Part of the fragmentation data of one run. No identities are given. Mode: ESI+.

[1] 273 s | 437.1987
96.045;280 184.073;286 250.135;269 256.208;309 277.999;309
288.898;314 305.916;297 329.892;286 334.816;303 437.193;1000

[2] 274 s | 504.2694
148.119;237 221.034;237 291.008;283 312.249;205 358.171;224
366.869;265 385.195;219 423.881;224 462.823;242 504.267;1000

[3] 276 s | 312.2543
114.130;316 116.104;542 139.077;374 173.895;303 177.004;323
177.939;323 231.898;316 235.126;329 263.905;329 294.914;1000

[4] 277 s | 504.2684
133.087;495 184.080;515 199.146;650 376.346;619 383.756;763
411.809;557 421.235;485 426.887;526 428.853;1000 448.852;495

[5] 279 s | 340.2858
138.042;462 192.925;547 219.101;453 233.901;481 242.915;802
264.972;585 296.198;481 296.927;462 318.159;490 340.281;1000

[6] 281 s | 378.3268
146.118;691 182.089;561 235.129;495 250.918;533 272.253;1000
273.265;514 274.844;477 288.894;505 299.903;514 316.287;804

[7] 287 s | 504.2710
111.103;862 151.081;776 157.103;845 296.246;794 305.144;810
344.861;1000 360.734;827 424.851;1000 427.841;897 468.238;794

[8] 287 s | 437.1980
112.115;296 129.138;576 138.080;255 157.066;226 184.967;222
252.926;222 278.257;333 292.261;325 311.893;230 437.193;1000

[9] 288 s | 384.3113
130.173;1000 145.109;825 152.088;873 153.068;857 175.020;809
215.060;809 252.952;841 285.883;889 295.907;762 331.874;873

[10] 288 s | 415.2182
108.088;242 119.086;1000 213.921;256 234.968;233 246.112;209
260.912;256 288.002;223 332.842;228 348.864;214 387.850;214

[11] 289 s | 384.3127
114.060;279 176.063;219 187.107;206 252.253;178 281.839;202
303.077;186 331.020;198 353.854;211 361.910;251 384.308;1000

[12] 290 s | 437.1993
97.050;632 129.140;874 219.066;851 242.032;621 263.256;655
278.242;1000 318.905;644 325.076;621 328.325;851 411.846;667

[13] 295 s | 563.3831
123.116;140 135.003;124 201.127;138 303.995;119 317.273;135
359.881;122 378.921;124 425.828;129 475.219;117 563.375;1000

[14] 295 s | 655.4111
188.153;221 204.087;417 205.084;170 216.164;167 290.269;1000
315.282;207 398.296;177 401.669;217 496.831;207 499.908;196

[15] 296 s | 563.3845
146.819;66 184.073;68 252.092;73 254.079;84 415.706;68
426.776;81 451.811;67 494.259;87 498.744;78 563.377;1000

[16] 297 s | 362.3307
102.089;69 132.102;162 146.117;249 212.238;108 238.252;52
256.263;331 300.289;1000 301.293;240

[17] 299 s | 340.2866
142.082;764 151.011;838 184.205;691 191.951;1000 231.061;691
241.099;779 257.193;750 290.892;823 325.876;706 329.896;794

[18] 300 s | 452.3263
76.033;365 102.055;386 170.080;379 188.085;359 229.232;365
254.244;614 290.263;1000 300.282;372 331.230;372 344.317;372

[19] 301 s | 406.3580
115.129;338 132.100;348 241.154;273 296.251;359 298.194;404
300.287;1000 319.378;354 329.885;293 341.239;268 344.315;364

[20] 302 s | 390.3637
102.088;270 132.101;398 167.027;237 183.081;228 223.088;237
284.294;280 317.099;237 328.320;1000 329.327;280 330.325;261

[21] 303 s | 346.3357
102.062;99 102.092;226 146.120;109 156.033;162 176.050;102
256.055;97 274.267;168 284.293;1000 285.297;240 328.319;124

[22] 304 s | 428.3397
100.043;568 126.055;1000 135.076;537 135.116;547 177.113;568
198.069;537 269.263;537 332.315;579 384.005;632 389.328;600

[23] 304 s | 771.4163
109.104;119 311.223;130 391.431;135 437.195;1000 438.191;348
439.204;141 500.677;122 502.495;116 642.724;135 670.144;116

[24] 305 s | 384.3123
113.066;108 129.052;103 161.105;104 173.930;103 183.059;108
234.121;96 260.903;132 304.891;97 311.184;103 384.308;1000

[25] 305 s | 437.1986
170.100;174 272.248;208 278.250;316 279.250;205 279.859;184
363.297;177 368.219;174 384.860;181 435.388;333 437.194;1000

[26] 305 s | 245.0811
106.004;371 107.087;1000 123.039;343 123.074;336 125.097;350
149.050;461 175.937;343 194.905;399 208.924;399 226.904;350

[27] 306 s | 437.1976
120.096;246 129.068;188 142.955;208 144.065;204 169.067;196
225.160;231 239.914;188 280.261;312 303.132;196 437.194;1000

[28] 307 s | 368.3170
112.114;337 134.940;320 177.057;325 229.108;325 250.994;325
257.269;355 264.888;325 334.314;438 350.319;396 352.318;1000

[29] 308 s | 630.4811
133.064;152 229.126;134 244.257;136 296.254;817 318.301;187
357.202;1000 358.211;286 359.222;176 360.226;152 484.819;130

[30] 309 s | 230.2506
95.081;565 109.108;554 115.056;614 119.082;505 120.022;614
121.038;554 128.977;515 145.110;554 200.952;515 212.238;1000

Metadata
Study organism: Bryozoan and Tunicates
Mass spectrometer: maXis
Study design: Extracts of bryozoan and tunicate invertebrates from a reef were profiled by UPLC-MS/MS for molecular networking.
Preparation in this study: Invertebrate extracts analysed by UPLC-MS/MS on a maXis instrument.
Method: UPLC-MS/MS, maXis
Material: invertebrate extract (bryozoan or tunicate)
Data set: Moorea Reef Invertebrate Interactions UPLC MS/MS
